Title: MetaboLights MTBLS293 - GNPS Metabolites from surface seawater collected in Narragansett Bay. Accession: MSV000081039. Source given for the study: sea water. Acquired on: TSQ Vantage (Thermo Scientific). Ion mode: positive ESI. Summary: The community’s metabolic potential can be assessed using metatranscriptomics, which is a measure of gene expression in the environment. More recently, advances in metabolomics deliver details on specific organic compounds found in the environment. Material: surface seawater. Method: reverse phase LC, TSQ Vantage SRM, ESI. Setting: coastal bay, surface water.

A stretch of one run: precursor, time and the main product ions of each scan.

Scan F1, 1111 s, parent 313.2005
296.062 | 100%; 278.169 | 65%; 269.280 | 35%; 268.151 | 32%; 297.191 | 29%; 230.275 | 17%; 281.935 | 16%; 280.179 | 10%; 172.907 | 9%; 189.216 | 9%; 200.018 | 9%; 264.311 | 9%; 158.142 | 9%; 256.260 | 8%; 184.840 | 8%; 205.146 | 8%; 273.071 | 7%; 236.982 | 7%; 196.175 | 7%; 283.990 | 6%; 305.170 | 5%; 279.034 | 5%

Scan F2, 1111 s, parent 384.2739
367.085 | 100%; 350.142 | 76%; 339.197 | 46%; 318.112 | 44%; 251.063 | 42%; 332.143 | 40%; 348.993 | 34%; 300.242 | 33%; 154.064 | 19%; 282.070 | 18%; 271.099 | 16%; 229.021 | 14%; 375.707 | 13%; 347.193 | 12%; 340.082 | 11%; 331.205 | 11%; 211.012 | 11%; 215.212 | 10%; 344.129 | 10%; 314.158 | 9%; 281.276 | 9%; 267.084 | 9%

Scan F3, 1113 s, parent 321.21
177.063 | 100%; 303.154 | 53%; 247.106 | 36%; 229.089 | 35%; 159.124 | 22%; 149.064 | 18%; 160.920 | 16%; 144.889 | 10%; 211.156 | 10%; 235.143 | 8%; 132.992 | 8%; 187.124 | 8%; 285.250 | 7%; 130.962 | 7%; 191.225 | 5%; 201.140 | 5%; 172.956 | 5%; 183.057 | 5%; 275.080 | 5%; 217.142 | 4%; 278.962 | 4%; 265.183 | 4%

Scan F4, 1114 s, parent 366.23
347.281 | 100%; 321.197 | 76%; 331.065 | 66%; 348.027 | 61%; 291.111 | 34%; 235.007 | 26%; 297.218 | 24%; 303.309 | 23%; 349.191 | 23%; 307.281 | 20%; 312.994 | 19%; 199.234 | 18%; 279.107 | 18%; 131.145 | 14%; 200.982 | 14%; 310.137 | 14%; 311.334 | 14%; 327.215 | 14%; 306.306 | 14%; 163.182 | 14%; 322.286 | 13%; 217.153 | 13%

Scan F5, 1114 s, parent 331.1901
300.161 | 100%; 314.118 | 73%; 299.188 | 30%; 282.138 | 23%; 264.098 | 18%; 236.020 | 15%; 222.180 | 15%; 240.235 | 14%; 313.249 | 14%; 254.280 | 10%; 272.041 | 9%; 296.230 | 9%; 230.090 | 8%; 199.130 | 8%; 286.019 | 7%; 184.092 | 7%; 278.239 | 6%; 197.028 | 6%; 229.159 | 6%; 198.131 | 5%; 129.081 | 5%; 315.000 | 5%

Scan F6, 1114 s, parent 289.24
271.111 | 100%; 253.080 | 14%; 215.024 | 10%; 243.137 | 9%; 229.203 | 8%; 207.042 | 7%; 233.136 | 7%; 257.317 | 7%; 248.066 | 7%; 230.981 | 6%; 211.099 | 5%; 221.115 | 5%; 149.035 | 5%; 213.213 | 4%; 125.072 | 4%; 235.187 | 4%; 284.977 | 4%; 165.033 | 3%; 177.042 | 3%; 277.103 | 3%; 204.988 | 3%

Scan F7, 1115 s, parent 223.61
203.035 | 100%; 205.001 | 38%; 177.013 | 23%; 182.810 | 12%; 165.000 | 12%; 181.077 | 6%; 187.072 | 6%; 206.094 | 5%; 181.931 | 5%; 163.181 | 4%; 195.061 | 4%; 159.029 | 3%

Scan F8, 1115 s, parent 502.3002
467.162 | 100%; 484.213 | 47%; 323.205 | 46%; 485.105 | 15%; 213.039 | 14%; 385.237 | 13%; 415.100 | 13%; 236.840 | 11%; 421.062 | 7%; 243.149 | 7%; 464.085 | 6%; 392.010 | 6%; 279.083 | 5%; 286.175 | 5%; 231.155 | 4%; 337.155 | 4%; 445.286 | 4%; 433.079 | 3%

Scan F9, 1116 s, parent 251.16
233.081 | 100%; 201.049 | 44%; 219.159 | 34%; 209.100 | 17%; 183.070 | 14%; 175.074 | 11%; 158.971 | 11%; 206.987 | 10%; 153.003 | 9%; 123.036 | 9%; 189.094 | 8%; 135.078 | 7%; 187.234 | 6%; 223.254 | 6%; 131.043 | 6%; 173.169 | 5%; 145.005 | 5%; 191.148 | 5%; 139.008 | 5%; 181.109 | 5%; 214.853 | 4%; 195.060 | 4%

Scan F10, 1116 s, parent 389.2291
372.249 | 100%; 292.175 | 67%; 320.346 | 65%; 180.150 | 59%; 319.089 | 51%; 354.291 | 42%; 162.175 | 29%; 348.870 | 25%; 163.072 | 19%; 201.119 | 19%; 202.808 | 18%; 219.138 | 18%; 313.233 | 17%; 281.288 | 17%; 155.203 | 16%; 183.019 | 15%; 299.242 | 12%; 371.214 | 11%; 363.413 | 11%; 308.992 | 11%; 291.083 | 10%; 237.228 | 10%

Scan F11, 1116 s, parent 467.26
305.222 | 100%; 449.223 | 62%; 213.189 | 60%; 431.228 | 40%; 170.989 | 38%; 189.186 | 24%; 375.259 | 24%; 237.204 | 23%; 201.043 | 21%; 229.171 | 19%; 417.970 | 18%; 157.124 | 16%; 231.137 | 14%; 233.273 | 14%; 357.274 | 14%; 391.276 | 13%; 321.167 | 12%; 326.913 | 12%; 223.058 | 11%; 309.104 | 10%; 339.129 | 10%; 183.065 | 10%

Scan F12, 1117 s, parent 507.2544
345.238 | 100%; 203.070 | 81%; 498.131 | 49%; 259.134 | 46%; 489.110 | 38%; 471.160 | 38%; 391.034 | 31%; 304.911 | 21%; 461.081 | 21%; 475.388 | 20%; 427.140 | 20%; 382.231 | 19%; 421.234 | 19%; 321.950 | 18%; 471.714 | 18%; 368.908 | 18%; 205.121 | 18%; 228.032 | 17%; 288.083 | 17%; 384.351 | 17%; 184.844 | 13%; 447.180 | 13%

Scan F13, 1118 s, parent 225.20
99.991 | 100%; 207.108 | 28%; 125.959 | 8%; 143.163 | 6%; 184.004 | 6%; 169.134 | 5%; 193.000 | 5%; 203.906 | 5%; 182.923 | 4%; 188.945 | 4%

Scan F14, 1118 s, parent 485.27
467.281 | 100%; 449.349 | 17%; 468.172 | 16%; 417.318 | 13%; 476.147 | 11%; 380.381 | 11%; 323.250 | 10%; 466.762 | 10%; 424.892 | 7%; 234.159 | 6%; 439.192 | 5%; 428.089 | 5%; 346.076 | 5%; 446.332 | 5%; 408.288 | 5%; 357.117 | 4%; 432.781 | 4%; 305.153 | 4%; 447.282 | 4%; 403.232 | 4%; 372.167 | 4%; 292.145 | 4%

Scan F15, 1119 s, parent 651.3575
633.212 | 100%; 521.410 | 26%; 389.818 | 23%; 389.301 | 17%; 475.893 | 17%; 634.446 | 13%; 529.616 | 11%; 365.375 | 11%; 290.290 | 10%; 605.031 | 10%; 623.375 | 10%; 615.397 | 8%; 575.622 | 6%; 493.290 | 6%; 600.960 | 6%; 403.198 | 5%; 487.058 | 5%; 561.458 | 4%; 363.112 | 4%; 530.750 | 3%

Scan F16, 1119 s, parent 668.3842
471.122 | 100%; 650.591 | 68%; 327.066 | 66%; 492.239 | 24%; 633.152 | 22%; 309.030 | 17%; 499.085 | 16%; 622.148 | 14%; 488.889 | 10%; 235.198 | 8%; 480.032 | 8%; 503.406 | 8%; 629.080 | 7%; 348.906 | 6%; 289.074 | 5%; 493.224 | 5%; 451.414 | 5%; 651.264 | 5%; 648.999 | 4%; 345.223 | 4%; 613.240 | 4%; 570.362 | 4%

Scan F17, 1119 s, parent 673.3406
511.205 | 100%; 512.197 | 17%; 365.027 | 4%

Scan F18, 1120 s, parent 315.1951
297.163 | 100%; 185.224 | 30%; 207.082 | 21%; 167.106 | 21%; 279.158 | 20%; 249.078 | 18%; 201.057 | 17%; 261.121 | 16%; 269.255 | 15%; 240.947 | 14%; 237.079 | 12%; 161.006 | 10%; 119.070 | 10%; 199.104 | 9%; 251.298 | 9%; 259.196 | 9%; 158.978 | 9%; 131.129 | 8%; 181.142 | 8%; 145.058 | 8%; 211.150 | 7%; 219.184 | 7%

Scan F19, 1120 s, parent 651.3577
634.398 | 100%; 598.145 | 46%; 401.966 | 34%; 252.298 | 27%; 643.009 | 25%; 635.144 | 22%; 614.381 | 21%; 525.251 | 18%; 530.729 | 17%; 471.256 | 17%; 213.148 | 15%; 217.174 | 15%; 591.918 | 14%; 617.412 | 14%; 518.328 | 13%; 570.065 | 11%; 239.041 | 10%; 389.252 | 9%; 381.215 | 9%; 343.207 | 7%; 565.629 | 7%; 274.031 | 7%

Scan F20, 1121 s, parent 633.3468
453.293 | 100%; 309.241 | 45%; 417.356 | 41%; 435.247 | 40%; 343.200 | 19%; 325.303 | 17%; 471.255 | 16%; 351.196 | 15%; 393.222 | 12%; 375.083 | 11%; 615.146 | 9%; 361.162 | 7%; 319.155 | 6%; 217.219 | 6%; 277.099 | 5%; 297.198 | 5%; 289.127 | 5%; 379.256 | 4%; 271.143 | 4%; 272.986 | 4%; 279.348 | 4%; 353.361 | 4%

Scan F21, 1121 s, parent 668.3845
651.825 | 100%; 634.257 | 42%; 650.925 | 37%; 471.260 | 37%; 472.316 | 33%; 328.250 | 26%; 633.403 | 25%; 489.199 | 20%; 489.956 | 17%; 345.051 | 16%; 638.521 | 11%; 218.126 | 9%; 236.228 | 9%; 217.119 | 9%; 647.722 | 7%; 460.116 | 7%; 623.179 | 6%; 619.418 | 5%; 235.110 | 5%; 455.317 | 4%; 310.070 | 4%; 488.026 | 4%

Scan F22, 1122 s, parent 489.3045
345.191 | 100%; 345.691 | 77%; 471.103 | 57%; 430.401 | 26%; 429.302 | 23%; 387.021 | 17%; 346.276 | 12%; 327.222 | 10%; 462.873 | 8%; 452.993 | 7%; 443.990 | 7%; 454.066 | 6%; 471.912 | 6%; 309.265 | 6%; 344.244 | 6%; 372.132 | 5%; 408.502 | 5%; 348.311 | 5%; 351.283 | 5%; 317.137 | 5%; 472.448 | 4%; 435.319 | 4%

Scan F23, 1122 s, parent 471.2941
309.146 | 100%; 453.220 | 57%; 435.274 | 39%; 417.213 | 34%; 343.226 | 19%; 235.174 | 16%; 325.257 | 14%; 217.171 | 13%; 361.143 | 12%; 379.319 | 11%; 399.416 | 8%; 351.195 | 7%; 315.222 | 6%; 265.210 | 6%; 301.233 | 6%; 227.118 | 6%; 319.356 | 5%; 397.286 | 5%; 201.074 | 5%; 233.135 | 5%; 215.199 | 5%; 375.382 | 4%

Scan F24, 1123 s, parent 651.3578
635.155 | 100%; 301.993 | 37%; 636.000 | 36%; 581.392 | 33%; 592.233 | 32%; 391.140 | 32%; 552.196 | 29%; 607.163 | 27%; 585.132 | 25%; 327.157 | 24%; 329.308 | 23%; 611.060 | 22%; 583.601 | 21%; 535.289 | 21%; 502.028 | 20%; 506.500 | 17%; 343.031 | 17%; 305.000 | 15%; 237.295 | 13%; 458.860 | 13%; 264.294 | 12%; 403.279 | 11%

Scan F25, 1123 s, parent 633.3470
454.209 | 100%; 436.300 | 56%; 418.204 | 41%; 310.264 | 38%; 308.022 | 20%; 326.249 | 19%; 344.359 | 17%; 472.281 | 16%; 380.277 | 15%; 343.391 | 15%; 453.363 | 13%; 364.316 | 12%; 616.058 | 12%; 290.207 | 12%; 352.686 | 12%; 417.443 | 11%; 320.246 | 11%; 334.717 | 10%; 332.925 | 10%; 280.023 | 9%; 301.261 | 9%; 400.280 | 9%

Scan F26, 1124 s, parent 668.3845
589.483 | 100%; 345.146 | 98%; 508.290 | 24%; 635.287 | 21%; 473.159 | 13%; 653.080 | 12%; 652.445 | 10%; 491.072 | 9%; 345.776 | 9%; 590.023 | 8%; 508.838 | 7%; 471.217 | 6%; 328.123 | 5%; 634.636 | 5%; 570.313 | 5%; 293.153 | 4%; 609.971 | 4%; 329.400 | 4%; 364.163 | 4%; 651.779 | 4%; 236.069 | 3%; 639.236 | 3%

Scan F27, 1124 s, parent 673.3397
512.288 | 100%; 511.404 | 26%; 513.328 | 23%

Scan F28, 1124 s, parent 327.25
309.210 | 100%; 235.100 | 67%; 217.186 | 35%; 291.187 | 21%; 271.046 | 6%; 253.292 | 6%; 137.104 | 4%; 270.072 | 4%; 285.105 | 3%; 237.257 | 3%; 281.342 | 3%; 295.183 | 3%; 105.013 | 3%

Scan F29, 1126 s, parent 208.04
189.914 | 100%; 166.959 | 76%; 165.965 | 66%; 149.095 | 47%; 165.061 | 40%; 184.897 | 31%; 162.858 | 25%; 146.107 | 24%; 191.053 | 19%; 160.928 | 15%; 152.197 | 12%; 186.234 | 11%; 150.148 | 11%; 126.115 | 11%; 151.121 | 10%; 192.028 | 9%; 164.121 | 9%; 175.197 | 8%; 193.114 | 7%; 183.905 | 7%; 189.113 | 5%; 95.111 | 4%

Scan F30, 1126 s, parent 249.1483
231.068 | 100%; 213.074 | 81%; 195.013 | 20%; 203.135 | 8%; 205.102 | 7%; 184.997 | 7%; 171.143 | 4%; 147.011 | 3%

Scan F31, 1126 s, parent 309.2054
291.209 | 100%; 292.160 | 15%; 263.214 | 6%; 237.049 | 3%

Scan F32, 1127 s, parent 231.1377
213.053 | 100%; 185.003 | 37%; 171.083 | 23%; 195.031 | 22%; 203.098 | 22%; 187.005 | 8%; 146.928 | 7%; 131.002 | 6%; 169.055 | 6%; 148.930 | 5%; 116.929 | 5%; 161.002 | 5%; 128.927 | 4%; 189.040 | 4%; 143.066 | 4%; 119.001 | 3%; 175.063 | 3%; 132.958 | 3%; 157.157 | 3%; 145.062 | 3%

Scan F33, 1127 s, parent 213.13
195.050 | 100%; 169.050 | 82%; 185.072 | 78%; 171.055 | 39%; 166.953 | 14%; 152.963 | 10%; 156.985 | 9%; 143.003 | 8%; 129.058 | 5%; 140.960 | 4%; 183.154 | 3%

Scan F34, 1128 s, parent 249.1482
232.120 | 100%; 214.110 | 81%; 196.044 | 18%; 204.123 | 8%; 206.105 | 8%; 172.096 | 6%; 186.198 | 6%; 231.143 | 4%; 162.109 | 4%; 233.194 | 3%

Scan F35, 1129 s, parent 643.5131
625.231 | 100%; 607.163 | 73%; 589.317 | 63%; 635.492 | 29%; 623.218 | 15%; 607.909 | 11%; 571.568 | 11%; 395.227 | 10%; 473.160 | 10%; 506.032 | 9%; 577.100 | 9%; 643.508 | 9%; 414.651 | 8%; 467.224 | 8%; 584.064 | 8%; 553.572 | 7%; 543.597 | 7%; 585.007 | 7%; 509.282 | 7%; 449.254 | 6%; 550.896 | 6%; 367.320 | 6%

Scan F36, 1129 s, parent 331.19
313.084 | 100%; 295.139 | 25%; 299.198 | 25%; 235.012 | 16%; 259.094 | 14%; 281.206 | 11%; 217.240 | 11%; 257.094 | 10%; 239.105 | 9%; 203.059 | 6%; 284.967 | 6%; 211.120 | 6%; 184.914 | 5%; 277.161 | 5%; 322.291 | 5%; 163.068 | 4%; 195.085 | 4%; 229.045 | 4%; 263.254 | 3%; 271.105 | 3%; 199.178 | 3%; 169.079 | 3%

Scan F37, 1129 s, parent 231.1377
214.141 | 100%; 186.066 | 33%; 204.137 | 21%; 196.039 | 21%; 171.987 | 19%; 129.994 | 7%; 169.975 | 6%; 148.099 | 5%; 171.068 | 5%; 168.127 | 5%; 150.023 | 5%; 190.015 | 4%; 188.210 | 4%; 147.009 | 4%; 160.114 | 4%; 185.191 | 4%; 118.047 | 4%; 144.045 | 3%

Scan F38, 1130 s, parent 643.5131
626.342 | 100%; 608.475 | 30%; 586.322 | 21%; 598.545 | 14%; 584.044 | 14%; 590.234 | 13%; 612.203 | 12%; 324.969 | 11%; 625.473 | 11%; 587.081 | 11%; 545.143 | 9%; 358.164 | 9%; 508.410 | 8%; 365.250 | 8%; 379.389 | 7%; 385.310 | 7%; 576.806 | 6%; 442.537 | 6%; 500.842 | 5%; 535.249 | 5%; 430.067 | 5%; 562.372 | 5%

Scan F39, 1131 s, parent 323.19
289.212 | 100%; 305.191 | 51%; 271.078 | 40%; 231.070 | 33%; 249.205 | 23%; 222.978 | 16%; 306.169 | 16%; 253.117 | 15%; 263.130 | 15%; 161.094 | 12%; 213.197 | 11%; 157.109 | 10%; 149.029 | 9%; 235.137 | 9%; 133.101 | 9%; 175.028 | 9%; 216.026 | 8%; 199.036 | 8%; 121.001 | 8%; 177.000 | 8%; 146.856 | 7%; 304.675 | 7%

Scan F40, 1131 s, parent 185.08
142.967 | 100%; 129.048 | 57%; 157.045 | 45%; 116.990 | 40%; 167.017 | 29%; 143.890 | 26%; 141.038 | 9%; 172.802 | 7%; 152.897 | 6%; 125.120 | 4%; 97.122 | 4%

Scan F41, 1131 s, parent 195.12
153.899 | 100%; 167.041 | 98%; 153.007 | 92%; 180.047 | 65%; 177.016 | 19%; 164.999 | 15%; 135.065 | 8%; 117.056 | 7%; 166.122 | 7%; 141.025 | 6%; 183.155 | 5%; 163.107 | 5%; 179.054 | 5%; 88.914 | 5%; 136.024 | 4%; 133.089 | 3%

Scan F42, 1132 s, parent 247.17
229.101 | 100%; 211.066 | 88%; 144.984 | 54%; 187.087 | 29%; 201.099 | 28%; 185.103 | 18%; 132.965 | 14%; 183.076 | 14%; 131.029 | 14%; 169.060 | 13%; 146.971 | 9%; 173.040 | 7%; 104.901 | 7%; 119.000 | 6%; 155.046 | 6%; 142.943 | 5%; 90.926 | 4%; 117.119 | 4%; 205.012 | 4%; 149.082 | 4%; 141.049 | 4%; 219.132 | 3%

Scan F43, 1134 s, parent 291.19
273.117 | 100%; 233.069 | 21%; 255.119 | 19%; 197.101 | 10%; 231.210 | 10%; 149.071 | 9%; 207.073 | 8%; 191.080 | 7%; 237.104 | 7%; 213.232 | 5%; 173.081 | 5%; 189.143 | 5%; 159.090 | 4%; 270.160 | 4%; 209.002 | 4%; 217.259 | 4%; 169.092 | 4%; 263.197 | 4%; 147.054 | 3%; 247.123 | 3%; 265.954 | 3%; 245.168 | 3%

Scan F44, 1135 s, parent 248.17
230.093 | 100%; 212.145 | 93%; 202.072 | 36%; 146.121 | 32%; 188.100 | 16%; 170.079 | 13%; 144.971 | 13%; 185.974 | 11%; 184.149 | 11%; 186.978 | 11%; 229.042 | 9%; 132.928 | 8%; 131.082 | 8%; 134.159 | 7%; 143.060 | 6%; 227.174 | 6%; 190.951 | 6%; 154.993 | 6%; 119.084 | 5%; 185.167 | 5%; 174.216 | 5%; 210.908 | 5%

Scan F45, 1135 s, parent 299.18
281.114 | 100%; 263.154 | 35%; 253.243 | 17%; 239.162 | 10%; 257.303 | 9%; 185.110 | 8%; 228.977 | 6%; 227.116 | 6%; 215.021 | 6%; 196.964 | 6%; 225.052 | 6%; 256.746 | 5%; 231.049 | 5%; 143.090 | 5%; 243.293 | 5%; 237.147 | 4%; 155.181 | 4%; 213.264 | 4%; 217.081 | 4%; 282.354 | 4%; 211.182 | 3%; 153.199 | 3%

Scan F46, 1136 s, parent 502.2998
467.175 | 100%; 484.653 | 77%; 393.242 | 68%; 323.277 | 50%; 231.165 | 40%; 374.893 | 23%; 339.249 | 21%; 375.418 | 20%; 213.212 | 18%; 357.297 | 17%; 305.173 | 12%; 392.726 | 11%; 273.059 | 10%; 470.525 | 10%; 175.095 | 10%; 321.206 | 10%; 466.376 | 9%; 247.223 | 6%; 327.130 | 6%; 292.988 | 5%; 255.313 | 5%; 261.221 | 5%

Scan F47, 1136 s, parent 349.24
331.164 | 100%; 299.169 | 38%; 303.060 | 30%; 317.120 | 24%; 313.134 | 15%; 257.285 | 8%; 281.225 | 7%; 239.137 | 5%; 285.242 | 4%; 259.129 | 3%

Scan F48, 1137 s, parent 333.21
315.126 | 100%; 297.154 | 26%; 287.173 | 15%; 301.145 | 11%; 185.125 | 10%; 210.977 | 9%; 195.094 | 6%; 291.125 | 4%; 135.166 | 4%; 217.172 | 4%; 219.213 | 4%; 261.042 | 4%; 166.980 | 4%; 291.751 | 3%; 221.079 | 3%; 187.187 | 3%; 269.188 | 3%

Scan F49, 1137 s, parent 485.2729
467.169 | 100%; 393.151 | 32%; 405.415 | 25%; 413.157 | 21%; 264.259 | 19%; 438.869 | 17%; 449.350 | 17%; 476.783 | 15%; 426.466 | 12%; 467.709 | 10%; 375.298 | 8%; 227.820 | 8%; 453.188 | 6%; 337.273 | 6%; 411.482 | 6%; 403.055 | 6%; 351.250 | 6%; 211.005 | 6%; 287.010 | 6%; 440.262 | 6%; 150.962 | 5%; 266.807 | 5%

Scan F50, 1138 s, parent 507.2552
489.310 | 100%; 471.208 | 51%; 345.207 | 42%; 371.288 | 33%; 461.148 | 31%; 185.043 | 28%; 387.234 | 27%; 413.466 | 24%; 447.901 | 24%; 415.099 | 18%; 366.786 | 15%; 460.537 | 14%; 448.450 | 13%; 215.174 | 12%; 369.075 | 12%; 464.833 | 11%; 321.036 | 11%; 287.042 | 6%; 339.364 | 5%; 394.215 | 4%

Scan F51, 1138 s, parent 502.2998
468.269 | 100%; 394.003 | 72%; 376.214 | 67%; 324.317 | 51%; 485.058 | 43%; 323.320 | 39%; 317.052 | 32%; 485.852 | 30%; 231.765 | 24%; 442.209 | 23%; 285.340 | 23%; 428.524 | 22%; 255.042 | 21%; 358.211 | 20%; 238.920 | 18%; 321.174 | 18%; 467.476 | 17%; 258.175 | 16%; 448.974 | 16%; 395.380 | 16%; 357.315 | 15%; 490.813 | 15%

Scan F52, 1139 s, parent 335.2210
317.084 | 100%; 299.209 | 74%; 281.074 | 18%; 326.127 | 11%; 201.222 | 8%; 275.174 | 8%; 195.076 | 8%; 271.304 | 8%; 263.244 | 8%; 261.321 | 6%; 243.170 | 6%; 287.274 | 5%; 303.340 | 5%; 223.249 | 4%; 292.992 | 4%; 199.237 | 3%; 284.894 | 3%; 175.045 | 3%; 307.344 | 3%; 316.319 | 3%; 315.022 | 3%

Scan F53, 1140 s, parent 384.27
299.279 | 100%; 317.172 | 41%; 281.156 | 34%; 201.044 | 33%; 331.234 | 28%; 321.191 | 24%; 366.241 | 21%; 349.015 | 19%; 243.238 | 16%; 263.318 | 16%; 170.893 | 15%; 233.071 | 15%; 187.048 | 14%; 338.837 | 14%; 235.190 | 10%; 234.203 | 9%; 367.247 | 8%; 313.349 | 8%; 144.984 | 7%; 292.060 | 6%; 167.021 | 6%; 189.121 | 6%

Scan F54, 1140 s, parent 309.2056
292.166 | 100%; 309.209 | 91%; 291.189 | 71%; 293.155 | 4%; 264.244 | 4%

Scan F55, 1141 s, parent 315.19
297.172 | 100%; 249.073 | 34%; 185.108 | 32%; 200.980 | 29%; 207.148 | 24%; 279.203 | 23%; 161.055 | 15%; 193.199 | 14%; 259.260 | 14%; 166.932 | 14%; 199.148 | 13%; 241.061 | 13%; 269.217 | 12%; 261.061 | 10%; 147.163 | 9%; 114.953 | 9%; 255.124 | 9%; 237.132 | 9%; 119.074 | 8%; 107.010 | 8%; 131.021 | 8%; 231.202 | 8%

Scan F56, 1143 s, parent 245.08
227.111 | 100%; 187.147 | 62%; 177.017 | 43%; 224.052 | 33%; 199.226 | 26%; 209.117 | 23%; 185.161 | 22%; 215.854 | 20%; 203.185 | 18%; 147.012 | 15%; 123.034 | 15%; 181.145 | 12%; 183.113 | 11%; 120.990 | 10%; 171.186 | 10%; 217.064 | 9%; 149.161 | 9%; 113.031 | 9%; 165.147 | 7%; 172.977 | 7%; 162.983 | 6%; 131.068 | 6%

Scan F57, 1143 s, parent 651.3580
633.047 | 100%; 428.887 | 95%; 593.366 | 35%; 530.663 | 31%; 582.804 | 22%; 397.400 | 21%; 615.468 | 20%; 463.225 | 19%; 547.361 | 17%; 387.086 | 15%; 605.283 | 13%; 383.067 | 12%; 350.089 | 12%; 473.152 | 10%; 324.225 | 9%; 598.119 | 8%; 344.043 | 7%; 591.325 | 7%; 331.362 | 6%; 479.379 | 4%; 568.963 | 4%; 403.275 | 4%

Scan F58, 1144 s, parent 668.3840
327.155 | 100%; 489.130 | 32%; 488.467 | 28%; 471.276 | 27%; 633.027 | 23%; 309.227 | 23%; 650.340 | 21%; 650.966 | 16%; 235.179 | 13%; 217.105 | 9%; 446.051 | 7%; 445.411 | 6%; 453.109 | 5%; 622.476 | 4%; 632.139 | 3%; 411.334 | 3%; 553.513 | 3%

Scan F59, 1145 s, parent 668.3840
328.219 | 100%; 489.818 | 69%; 327.148 | 68%; 446.964 | 58%; 651.202 | 57%; 651.879 | 57%; 634.207 | 42%; 309.208 | 37%; 633.273 | 36%; 472.242 | 34%; 624.118 | 27%; 310.318 | 20%; 661.728 | 17%; 236.230 | 14%; 609.989 | 13%; 557.340 | 12%; 514.992 | 9%; 489.091 | 8%; 559.178 | 8%; 611.080 | 8%; 369.283 | 7%; 625.061 | 7%

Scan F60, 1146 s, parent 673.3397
511.333 | 100%; 512.291 | 11%

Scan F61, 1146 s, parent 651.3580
633.998 | 100%; 594.638 | 62%; 429.865 | 53%; 399.377 | 52%; 287.075 | 47%; 428.235 | 46%; 606.199 | 45%; 523.626 | 41%; 616.532 | 40%; 361.054 | 28%; 447.253 | 22%; 595.848 | 20%; 600.449 | 19%; 628.201 | 17%; 560.504 | 16%; 325.383 | 16%; 555.534 | 16%; 223.054 | 14%; 603.035 | 14%; 213.966 | 13%; 609.134 | 9%; 435.051 | 8%

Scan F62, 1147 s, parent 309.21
291.159 | 100%; 292.149 | 9%

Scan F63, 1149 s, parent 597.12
374.950 | 100%; 281.057 | 50%; 392.424 | 15%; 503.090 | 15%; 374.318 | 10%; 373.177 | 7%; 232.916 | 6%; 579.233 | 5%
